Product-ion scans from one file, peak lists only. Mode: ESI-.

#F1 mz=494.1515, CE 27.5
Dominant (above 70% of base peak): 61.988

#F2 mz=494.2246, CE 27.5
Dominant (above 70% of base peak): 61.988

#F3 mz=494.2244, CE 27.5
Dominant (above 70% of base peak): 61.988 | Trace (below 10%): 431.228

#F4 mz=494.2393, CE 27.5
Dominant (above 70% of base peak): 59.014 | Minor (10-30%): 288.160 | Trace (below 10%): 61.988, 119.050, 145.029

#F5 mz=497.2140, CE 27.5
Dominant (above 70% of base peak): 61.988

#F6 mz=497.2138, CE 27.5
Dominant (above 70% of base peak): 61.988

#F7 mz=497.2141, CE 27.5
Dominant (above 70% of base peak): 61.988

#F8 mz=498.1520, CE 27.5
Dominant (above 70% of base peak): 136.077, 435.156 | Minor (10-30%): 61.988, 286.072 | Trace (below 10%): 108.082, 121.053, 210.056, 242.083, 254.046, 407.162, 436.159

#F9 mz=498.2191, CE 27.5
Dominant (above 70% of base peak): 61.988

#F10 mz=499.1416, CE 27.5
Dominant (above 70% of base peak): 61.988

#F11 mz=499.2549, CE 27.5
Dominant (above 70% of base peak): 59.014

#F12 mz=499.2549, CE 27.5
Dominant (above 70% of base peak): 59.014

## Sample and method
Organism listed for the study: Sedum alfredii
Instrument: Q Exactive
Study: Reference metabolome of Sedum alfredii, several tissues, redundant spectra removed
